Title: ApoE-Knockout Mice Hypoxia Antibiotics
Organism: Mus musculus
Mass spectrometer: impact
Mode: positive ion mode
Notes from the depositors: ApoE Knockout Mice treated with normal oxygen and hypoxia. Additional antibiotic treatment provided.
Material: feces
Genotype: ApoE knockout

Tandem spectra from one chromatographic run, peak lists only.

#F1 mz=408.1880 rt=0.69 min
M/Z	RA (%)
84.0829	9
111.0524	6
120.0538	6
120.0810	100
121.0862	11
125.0712	6
129.0975	6
130.0518	13
130.0884	7
136.0372	6
136.0746	24
137.0799	6
147.0779	11
150.0242	8
164.0359	9
166.0615	7
166.0876	12
169.0953	7
172.0766	11
173.1264	7
175.0875	10
182.0882	10
184.0730	6
185.0551	14
191.1075	6
193.0988	7
202.0270	7
202.0849	9
207.1109	9
214.0841	7
217.0969	35
227.0660	7
228.0672	7
229.1202	9
244.0929	11
262.1219	8

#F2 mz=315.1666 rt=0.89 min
M/Z	RA (%)
86.0625	10
95.0751	17
96.0445	21
97.0581	10
102.0577	11
106.0627	11
110.0748	17
111.0692	16
114.0670	100
115.0704	10
119.0549	10
129.0674	19
129.1010	12
131.1206	12
132.0856	17
134.0625	14
135.0489	14
138.0458	13
138.0645	13
153.0706	17
156.1019	17
166.0595	37
182.0804	13
187.0932	10
195.1058	12
198.1360	13
201.0903	19
205.0698	10
214.1467	10
215.1137	17
217.0310	10
236.0840	12
251.1458	11
253.0969	15
268.1542	10
292.1274	10

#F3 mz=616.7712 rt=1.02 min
M/Z	RA (%)
101.0637	39
102.0543	38
123.0555	38
155.1173	50
165.1079	39
171.9636	39
175.1089	35
178.9906	43
182.0273	37
187.0768	46
200.1414	100
216.1020	48
216.1342	36
225.1287	36
235.0448	40
247.9011	40
248.1018	36
252.1343	37
262.1595	47
267.1321	35
273.1181	39
275.1326	38
276.1625	36
305.0719	36
328.1277	42
345.1359	36
349.1373	37
351.9594	45
365.9259	39
377.1838	42
469.2808	36
494.2184	37
497.1623	38
514.1960	36
540.0072	46
558.0101	47

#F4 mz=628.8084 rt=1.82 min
M/Z	RA (%)
84.0459	33
102.0555	37
116.0690	31
129.1016	25
147.1124	39
157.1038	28
167.0816	42
175.1180	82
183.1487	69
187.1072	29
195.0780	38
201.1252	30
211.1442	60
212.1035	79
213.0873	63
214.1084	28
228.1337	29
230.0751	29
230.1141	62
240.0982	83
241.0827	100
242.0871	27
242.1514	40
243.1346	48
258.1079	39
259.0947	54
286.1525	33
303.1783	38
340.1907	28
369.1403	30
370.1286	30
371.2180	30
402.2446	51
498.1833	26
531.2889	35
619.8019	65

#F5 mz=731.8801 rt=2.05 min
M/Z	RA (%)
120.0812	86
121.0835	11
129.1025	9
197.1295	7
199.0735	8
199.1093	11
215.1391	23
226.1204	27
227.1046	10
242.1506	7
243.1367	13
244.1301	14
249.1233	9
260.1613	8
267.1498	100
268.1537	19
277.1172	19
295.1440	81
296.1456	14
326.1729	9
332.1090	7
340.1854	9
344.1819	8
355.1984	24
357.2132	39
358.2185	9
396.1901	9
424.1861	50
425.1883	17
452.2130	7
456.2432	9
469.2410	25
471.2505	15
537.2712	9
570.2880	17
638.3157	8

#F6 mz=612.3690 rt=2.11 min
M/Z	RA (%)
86.0966	3
120.0795	5
126.0222	9
143.1172	3
157.1357	5
171.1164	4
185.1291	7
197.1322	4
199.1065	3
199.1497	4
208.0638	9
209.1328	6
213.1647	5
227.1043	5
227.1442	7
227.1792	5
228.1405	5
241.1543	3
242.1501	7
255.1734	3
270.1819	3
318.1773	4
319.2422	10
335.2337	3
337.2508	38
338.2560	10
354.1691	3
355.2341	3
431.2603	3
462.2672	100
463.2697	27
464.2647	5
478.2637	4
480.2776	13
481.2796	5
498.2881	8

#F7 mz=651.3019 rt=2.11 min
M/Z	RA (%)
120.0808	33
126.0214	19
127.0423	22
129.1020	17
136.0759	49
140.0709	16
155.0839	15
164.0638	17
166.0861	29
180.1021	26
214.1544	19
215.1384	17
226.1186	18
228.1341	16
251.0954	16
270.1035	16
289.1496	15
294.1770	16
298.1372	15
312.1472	19
337.1181	30
337.2573	18
338.1217	34
339.1454	21
371.1586	19
450.2379	15
462.2624	39
480.2152	16
516.1862	31
517.1998	24
534.1938	18
536.2332	100
537.2378	21
538.2238	16
552.2071	29
598.3604	22

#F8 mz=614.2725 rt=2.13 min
M/Z	RA (%)
110.0724	3
126.0220	8
127.0241	3
136.0733	5
147.1139	3
148.0041	3
157.1361	3
159.1173	3
171.1200	4
183.1492	4
185.1299	4
201.1273	5
208.0645	8
209.1340	5
213.1623	5
225.1669	3
227.1431	12
227.1793	5
229.1615	4
241.1581	3
255.1728	4
319.2428	15
320.2440	3
337.2518	41
338.2567	11
352.1577	3
462.2659	100
463.2698	32
464.2701	9
480.2755	17
481.2807	4
498.2857	7
499.2924	3
502.2626	3
518.2564	3
520.2711	3

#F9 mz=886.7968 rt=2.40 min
M/Z	RA (%)
110.0724	16
120.0813	20
136.0797	15
164.1114	14
185.1233	14
187.1111	19
193.1624	16
200.1457	18
201.0871	14
201.1230	95
211.1068	19
229.1181	99
229.1594	17
233.1613	17
241.1984	14
261.1589	27
344.1451	100
355.2610	40
357.2752	18
359.1818	14
373.2712	16
389.1652	16
414.2301	14
429.2339	43
457.2258	32
476.2306	14
484.2308	14
500.3018	14
562.2805	14
604.2893	25
633.3140	22
729.3668	60
730.3677	35
834.4467	16
843.4521	16
883.9757	14

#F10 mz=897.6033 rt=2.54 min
M/Z	RA (%)
121.1017	7
147.1216	7
173.1316	7
185.1312	8
191.1451	9
199.1490	7
201.1252	8
211.1458	7
215.1395	8
233.1578	9
247.1029	7
314.1450	9
337.2532	20
355.2634	100
356.2657	15
357.2771	7
373.2717	49
374.2780	10
391.2841	9
397.1921	7
407.2911	8
423.2891	8
425.3029	9
427.3241	7
435.2711	7
437.3108	7
443.3187	7
453.2991	17
455.3073	8
469.2924	17
470.3062	8
471.3135	9
473.3279	10
474.3199	8
487.3014	7
489.3193	8

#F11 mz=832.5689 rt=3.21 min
M/Z	RA (%)
142.0256	2
155.0086	5
198.0531	6
216.0653	4
229.0480	2
268.2626	7
299.2586	100
300.2611	18
301.2570	4
357.2781	4
379.2227	9
380.2256	3
422.2646	19
423.2693	11
437.1929	17
438.2007	8
439.2000	2
440.2765	63
441.2767	12
442.2807	4

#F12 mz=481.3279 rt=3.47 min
M/Z	RA (%)
98.9781	8
104.1068	7
109.0989	21
111.0313	7
120.0848	7
121.1040	7
125.0516	7
135.1198	7
149.0949	7
157.1036	9
159.1017	9
159.1193	10
173.1118	7
175.0772	7
177.1676	12
180.0552	7
184.0300	7
184.0721	16
191.1059	7
235.1608	7
239.2469	7
241.1337	12
308.2950	8
313.2735	30
325.2804	7
400.2232	7
409.3055	8
433.2918	7
437.2571	7
437.9093	7
443.3602	7
461.4409	7
465.2984	8
479.2026	13
479.3148	53
481.3245	100

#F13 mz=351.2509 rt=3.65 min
M/Z	RA (%)
77.0418	6
107.0886	6
112.0388	5
119.0874	6
121.1017	5
123.0451	9
123.0820	5
124.1226	4
133.1005	4
135.1156	4
147.1176	3
150.1364	5
163.1516	4
176.1196	4
179.1479	5
196.0375	5
198.0501	8
200.0759	6
202.0994	5
202.1286	4
203.0699	5
226.1248	5
226.1637	5
231.1472	5
241.0946	5
246.1516	5
258.1302	3
280.2706	7
313.1862	3
334.3072	5
348.2746	5
349.2319	10
351.2510	100

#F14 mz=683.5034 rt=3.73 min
M/Z	RA (%)
104.1030	3
112.0724	3
127.0436	4
158.1010	4
171.1170	3
180.1006	3
196.1309	5
199.1417	3
227.0899	3
234.1266	3
238.0922	3
241.0790	3
242.1190	5
243.2265	3
245.1215	3
249.1850	3
251.1694	3
258.0866	4
265.0238	4
281.2337	3
316.2148	4
329.1599	3
351.2511	6
352.2486	4
355.2461	4
373.2015	3
388.2903	4
411.2843	3
416.2277	3
444.7617	3
457.2582	4
515.2530	3
622.0369	3
673.8093	3
681.3918	3
683.5056	100

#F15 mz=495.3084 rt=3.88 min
M/Z	RA (%)
83.0830	3
86.0948	5
93.0702	3
95.0861	4
96.0875	4
97.1027	6
98.9841	51
104.1077	28
107.0846	4
109.1022	3
121.1008	5
125.0013	3
141.0430	3
149.0929	4
153.0936	3
155.0110	100
156.0136	4
157.0117	4
165.1233	3
173.0228	8
184.0739	81
185.0778	3
192.1039	3
219.1779	3
229.0454	10
239.1013	3
240.1433	3
246.1610	3
258.1084	6
313.2795	3
323.2940	3
327.2931	4
477.2830	3
478.3216	4
480.3021	4
492.3919	3

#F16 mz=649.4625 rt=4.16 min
M/Z	RA (%)
86.1032	4
90.0406	4
95.0848	3
107.0803	3
109.1010	7
118.1072	3
136.0435	4
139.0516	3
147.0367	3
147.1164	4
199.1137	3
215.1633	3
287.1995	6
316.0734	3
317.1789	4
327.2805	3
328.0952	3
335.2197	11
337.2360	11
343.1798	3
349.2340	5
351.2293	3
353.2563	3
364.1947	3
369.3164	3
377.1027	3
471.3534	6
472.3468	3
476.2953	4
495.3368	4
557.2611	3
584.4010	3
622.0278	4
631.4488	3
646.9964	4
649.4639	100

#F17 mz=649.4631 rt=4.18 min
M/Z	RA (%)
88.0244	5
98.9863	5
102.0529	5
103.0572	6
104.9928	5
123.0290	5
123.0447	5
128.0580	5
137.0674	4
156.1391	4
167.0840	5
181.0292	4
188.1580	5
193.1153	5
201.0883	5
217.0837	5
219.1837	5
224.1318	6
227.1380	5
255.2320	8
335.2091	5
336.2129	5
337.2353	6
340.1760	4
344.2318	5
345.2412	7
349.2319	9
353.2018	4
355.1836	5
355.2792	5
382.2438	5
399.3752	5
448.1869	5
519.1705	4
611.4976	4
649.4628	100

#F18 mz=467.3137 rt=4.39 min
M/Z	RA (%)
82.8835	7
91.0566	7
98.1007	8
98.9348	7
98.9827	7
105.0672	8
110.0681	7
111.0776	7
115.9551	7
118.0683	9
148.1205	7
149.0961	11
151.0743	7
155.0128	7
156.0148	7
156.1541	8
192.1811	7
196.9755	7
204.1099	9
213.0886	7
219.1543	10
230.1522	8
230.2066	7
274.1888	12
294.3144	27
295.3186	8
312.3257	9
313.3145	7
317.2451	16
318.2483	10
374.3081	7
426.3932	8
456.1946	7
464.3023	10
465.3291	13
467.3101	100

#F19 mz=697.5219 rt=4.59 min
M/Z	RA (%)
109.1042	3
133.1097	3
139.1150	4
147.1024	3
173.0936	4
184.0776	4
200.1322	3
203.1295	3
213.1613	7
214.1480	3
216.0888	3
227.1741	3
234.1177	3
242.2482	3
243.1387	3
245.0749	3
276.1344	3
284.1926	6
298.2550	3
300.2271	3
303.1481	4
316.9875	4
337.1748	3
341.2017	3
426.3028	3
436.2277	4
448.2925	3
483.3035	3
599.7318	3
600.7905	3
622.0245	5
679.6740	3
680.4686	3
694.4742	4
695.3351	4
697.5207	100

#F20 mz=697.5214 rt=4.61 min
M/Z	RA (%)
122.0723	5
129.0878	4
137.0861	5
147.0802	4
157.1351	4
159.0783	4
159.1169	4
184.0771	12
184.1534	4
187.1539	5
198.1540	5
199.1532	5
200.1577	5
220.0338	4
223.1998	5
242.2061	4
279.2372	4
285.1817	4
309.1826	4
320.2365	4
326.2404	4
327.2663	4
350.3367	4
385.3338	4
414.6818	5
416.1348	4
443.2935	4
461.2959	5
472.3273	4
503.3044	4
540.3730	4
570.3577	4
644.2081	4
654.7079	5
695.5072	5
697.5201	100

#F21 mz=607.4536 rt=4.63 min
M/Z	RA (%)
98.9884	3
109.1043	3
113.0847	3
115.0796	4
121.1040	3
133.1029	4
151.0453	3
157.1312	4
164.9162	3
167.0997	4
168.1154	3
173.0832	3
177.1625	3
179.1070	4
184.8892	3
191.1089	3
201.1337	4
203.0360	3
203.1893	3
231.1746	3
235.1807	3
278.1870	3
290.2484	3
293.2080	9
298.2552	3
337.1421	3
337.2357	40
338.2421	20
339.2409	4
352.2776	3
369.3049	6
431.3960	4
438.3893	3
540.2574	3
605.3882	3
607.4520	100

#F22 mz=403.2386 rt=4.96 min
M/Z	RA (%)
145.0897	10
148.0750	12
173.0837	17
174.0921	48
175.0969	8
176.1063	24
187.1024	18
188.1071	100
189.1132	27
198.0930	20
200.1049	11
200.1459	10
202.1233	36
213.1170	46
214.1184	18
215.1291	11
216.1388	19
228.1391	90
317.1297	13
319.1433	12
319.1756	11
332.1508	21
333.1597	17
334.1669	10
345.1585	20
346.1834	9
347.1742	12
358.1702	9
359.1725	18
360.1827	15
373.1922	93
374.1971	18
387.2060	29
388.2133	18
389.2211	12
403.2364	44

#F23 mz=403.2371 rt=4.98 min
M/Z	RA (%)
164.1073	9
171.0767	9
173.0862	32
174.0919	48
176.1073	18
188.1075	89
189.1107	17
198.0946	9
199.0988	10
200.1130	9
201.1175	22
202.1244	59
213.1154	39
214.1224	16
216.1408	26
228.1386	71
229.1436	19
251.1288	8
319.1449	10
320.1451	9
331.1442	9
332.1500	19
333.1581	20
334.1638	11
345.1619	24
347.1721	21
348.1823	13
359.1746	21
372.1883	9
373.1912	100
374.1941	27
375.2008	12
387.2030	27
388.2127	37
389.2166	9
403.2358	53

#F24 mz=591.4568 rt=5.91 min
M/Z	RA (%)
149.0988	4
159.1169	4
164.9230	5
176.9954	3
236.2383	3
264.2710	3
280.2863	4
289.1840	4
292.2869	7
293.1711	5
293.2085	19
293.2939	3
294.2101	3
321.2394	31
322.2338	4
339.3100	5
346.2597	4
476.3346	3
477.3521	4
521.3511	4
533.2555	3
589.4644	3
591.4585	100

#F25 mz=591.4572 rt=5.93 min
M/Z	RA (%)
147.1164	4
151.0798	5
155.0141	6
183.0821	7
213.1207	10
245.1186	5
264.2735	8
280.1590	4
288.2332	4
292.3042	8
293.2089	19
294.2162	6
321.2393	28
322.2399	12
364.3203	4
400.1877	5
504.2296	5
527.4892	4
533.2606	5
552.2556	5
591.4544	100

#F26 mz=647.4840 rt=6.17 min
M/Z	RA (%)
95.0848	4
112.1147	3
135.1187	3
150.1706	3
164.9235	3
166.0971	4
180.0900	3
189.1564	3
195.0851	3
244.1717	3
264.2711	6
271.1734	4
280.2329	5
284.2844	3
301.2134	3
310.1291	3
326.2582	4
333.2402	10
334.2441	3
337.1754	6
337.2346	100
338.2383	26
339.2253	3
339.2441	5
340.2373	3
351.2554	3
446.2457	3
645.4535	2
645.5234	2
647.4805	26

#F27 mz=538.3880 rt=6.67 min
M/Z	RA (%)
159.0617	6
177.1440	5
186.1287	6
200.1384	6
202.1188	12
212.1392	5
214.1421	7
217.1309	7
228.1385	9
230.1523	10
242.1255	10
242.1627	5
243.1613	5
251.9151	6
254.2911	6
258.1857	100
259.1353	6
259.1896	17
260.1612	6
275.1538	6
282.2815	11
284.2871	6
297.2861	5
298.3377	6
301.2961	6
327.2159	6
356.2245	10
371.2450	7
372.2517	18
373.1650	5
400.2233	13
400.2864	29
401.2860	11
402.2855	6
466.3911	5
522.5160	5

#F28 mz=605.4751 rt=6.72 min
M/Z	RA (%)
95.0848	2
137.1239	2
145.0647	2
148.1157	2
152.1514	2
157.0984	2
163.1488	2
175.1433	2
179.0708	2
187.1026	2
187.1353	2
216.1051	2
240.2677	1
265.1507	2
307.1463	3
307.2247	31
307.3447	2
308.2321	7
309.2325	2
311.1401	2
320.2985	2
321.2405	18
322.2451	7
326.1650	2
329.1478	2
378.2144	2
605.4749	100

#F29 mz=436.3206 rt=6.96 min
M/Z	RA (%)
144.0793	4
159.0642	4
172.1126	5
185.8245	4
188.1077	11
195.1075	4
202.1233	7
216.1365	6
217.1495	16
218.1637	4
226.1160	5
245.7608	4
258.1832	5
280.1309	5
288.1724	4
296.1678	5
296.1918	6
308.1183	4
308.1632	8
319.1576	5
320.2007	7
324.1989	11
336.1956	25
337.1954	10
338.2002	6
351.2128	9
351.2226	6
353.2341	5
363.2466	4
364.2271	100
365.2318	37
366.2410	7
378.2427	5
380.2554	43
381.2611	28
434.3125	5

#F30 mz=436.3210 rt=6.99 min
M/Z	RA (%)
96.0817	2
164.1167	2
188.1092	15
202.1236	6
216.1355	2
217.1455	12
218.1404	3
219.1535	2
258.1848	3
264.1411	2
280.1341	3
281.1359	4
296.1681	3
308.1657	6
309.1694	3
322.1842	2
323.1893	2
324.1942	7
325.1942	4
326.2046	2
334.1934	2
336.1972	26
337.2006	6
338.2077	3
351.2200	2
352.2232	3
364.1216	3
364.2269	100
365.2301	29
366.2346	4
378.2393	3
380.1848	3
380.2566	41
381.2617	9
382.2716	3
436.3179	18

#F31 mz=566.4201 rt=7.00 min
M/Z	RA (%)
133.0908	3
145.0490	3
192.0850	3
202.1214	4
215.1292	3
217.1455	7
228.1404	17
229.1477	3
230.1575	7
242.1554	4
243.1364	3
243.1706	5
258.1825	4
264.2812	3
266.2849	4
270.1853	4
271.1900	6
282.2793	3
284.2886	5
286.2166	100
287.2188	26
288.2121	4
301.1649	3
310.3085	8
311.3158	3
354.2483	3
354.2841	4
356.2496	5
384.2532	4
400.2848	53
401.2876	16
425.4442	3
428.3154	4
550.3923	4
550.5697	4
551.5611	3

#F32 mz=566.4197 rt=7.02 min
M/Z	RA (%)
85.1046	6
96.0856	4
97.0994	4
112.1169	6
123.1065	4
141.0833	6
179.1454	5
202.1275	8
217.1466	9
218.1520	5
228.1409	5
229.1414	9
230.1230	9
241.1938	5
243.1630	6
244.1697	5
245.1843	4
266.2824	5
271.1923	5
282.2781	13
284.2938	8
286.2174	100
287.2216	36
288.2247	5
310.3118	12
316.1976	6
357.2111	4
382.2458	5
382.2748	6
384.2559	6
400.2838	51
401.2927	24
402.2922	6
428.3201	5
550.3938	6
550.5606	5

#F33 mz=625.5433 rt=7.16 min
M/Z	RA (%)
93.0722	10
115.0872	20
177.0960	9
177.1692	8
243.9416	8
245.8707	6
263.2345	8
264.2713	13
264.2985	6
266.2839	6
269.3059	9
284.2836	6
287.9504	12
289.9356	6
297.2622	7
299.2395	6
314.2867	13
315.2316	6
331.9553	6
349.9756	7
351.9687	8
355.0691	6
365.3170	15
393.9720	11
394.9679	7
413.9800	11
415.9793	10
457.9896	8
477.9904	15
540.0056	28
541.0164	11
558.0161	13
606.6161	7
622.0305	100
623.0308	84
624.0284	26

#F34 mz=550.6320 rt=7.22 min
M/Z	RA (%)
123.1176	10
142.1616	7
173.0964	7
193.1654	7
258.1814	6
271.1475	7
286.2086	16
286.2423	8
295.2743	7
296.2631	12
297.2642	9
298.3338	9
414.3116	7
550.6284	100

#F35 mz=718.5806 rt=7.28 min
M/Z	RA (%)
97.1003	7
111.1134	7
114.1354	9
118.0879	8
121.1028	8
156.0970	7
175.1339	14
184.0741	100
237.1840	7
249.2566	8
254.2514	9
259.1249	7
264.2703	14
266.2536	8
266.2819	18
272.2577	21
274.1264	7
284.2950	31
285.2955	15
301.2844	7
308.2980	10
326.3073	8
329.2075	7
361.2180	7
520.4573	9
520.5049	12
538.5198	98
539.5107	16
540.5236	9
540.5631	7
556.5275	28
557.4627	10
557.5281	8
709.3713	7
716.5138	8
716.6614	8

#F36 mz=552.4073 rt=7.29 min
M/Z	RA (%)
69.9337	9
186.1342	9
190.1247	8
200.1183	8
201.1168	9
202.1227	8
215.1373	14
228.1389	9
230.1547	23
231.1596	7
243.1586	12
244.1609	10
249.1698	8
253.2648	8
258.1850	16
259.1933	11
260.0472	9
271.1937	13
275.1495	9
280.2601	15
282.2784	28
286.2135	25
296.2639	7
297.2588	8
298.3463	20
300.0601	8
341.2682	11
354.2914	8
370.2387	14
382.2544	10
386.2211	11
386.2665	21
387.2704	14
414.2987	76
415.3083	31
550.6272	100

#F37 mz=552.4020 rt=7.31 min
M/Z	RA (%)
165.0928	15
189.1676	8
200.1132	10
202.1293	11
212.1404	5
217.1489	9
228.1376	10
230.1576	10
234.2094	7
243.1571	10
252.1366	7
257.1701	4
258.1851	73
259.1874	16
268.3053	6
286.2138	6
286.2928	7
287.2199	11
296.3257	9
298.3268	6
299.3578	7
313.3016	6
385.2560	5
386.2650	13
398.2426	7
414.2928	46
415.3045	15
550.6295	100

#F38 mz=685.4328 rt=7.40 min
M/Z	RA (%)
95.0868	7
99.1192	7
109.1032	7
147.0798	5
175.1340	7
184.0778	7
204.1044	7
207.2057	7
209.1192	7
243.1151	7
264.2677	9
282.2789	6
283.2812	8
347.2212	5
404.2143	5
419.2198	7
438.2810	8
495.2701	4
496.8299	11
497.2707	6
552.3334	4
554.3358	7
554.8938	8
570.4255	6
609.3932	4
621.2974	8
665.4663	6
666.4389	7
683.4120	4
685.4332	100

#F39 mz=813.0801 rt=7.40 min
M/Z	RA (%)
85.1028	11
86.0996	13
87.0424	10
97.0700	9
115.0788	13
117.0320	11
117.0907	16
146.9812	18
148.9903	9
157.1207	14
158.1322	11
175.1354	17
176.1349	9
184.0747	100
191.1254	19
231.1633	14
233.1738	23
240.0725	10
244.1688	9
291.1983	10
313.1891	13
314.1949	15
372.2523	10
389.2514	26
390.2541	12
445.2917	15
447.2871	31
448.2929	12
505.3408	18
561.3500	9
621.4159	14
626.5480	12
628.5236	10
709.9442	11
737.4915	23
811.5717	12

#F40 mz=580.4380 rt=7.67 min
M/Z	RA (%)
102.0893	4
123.1154	4
168.0637	4
179.1387	5
186.1261	4
202.1227	6
217.1439	9
218.1534	5
226.1611	4
227.1744	6
228.1448	4
228.9246	5
229.1423	4
230.1558	10
236.2393	5
243.2674	4
264.2437	4
266.3032	6
270.1841	7
282.2774	11
286.2180	100
287.2177	22
288.1936	4
299.3018	6
326.3163	4
356.2847	4
368.3484	5
370.2393	6
371.2606	5
382.2715	5
386.2714	4
398.2661	5
414.3002	70
415.2468	8
415.3024	29
578.6481	7

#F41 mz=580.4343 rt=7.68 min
M/Z	RA (%)
67.0024	3
168.0663	3
175.1062	3
180.0820	4
204.1431	4
215.1306	5
216.1383	4
217.1491	5
218.1484	6
228.1398	16
229.1504	8
230.1523	12
242.1635	3
243.1583	6
244.1701	3
257.1730	4
258.1740	4
269.1964	3
272.1963	4
282.2769	5
286.2155	100
287.2186	27
288.2271	5
325.2089	4
358.2416	4
366.3300	4
368.3420	4
369.3459	4
370.2360	5
385.2526	5
398.2655	6
414.2230	8
414.3003	55
415.3038	26
416.3179	5
442.3262	8

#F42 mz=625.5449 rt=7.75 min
M/Z	RA (%)
90.0631	6
115.0872	25
133.0913	8
159.0660	7
211.9333	7
247.9461	10
252.2691	9
266.2857	8
268.2981	11
269.3042	8
287.2536	6
295.3253	7
297.2616	10
309.3266	7
314.2892	13
315.2649	8
341.3673	7
353.9605	6
357.3019	7
365.3169	11
383.3229	7
393.9673	9
413.9827	7
416.9635	11
475.9965	13
477.9887	8
541.0010	17
558.0251	11
559.0078	7
604.6260	8
605.6423	8
607.6213	12
608.1491	9
622.0258	100
623.0316	72
624.0384	20
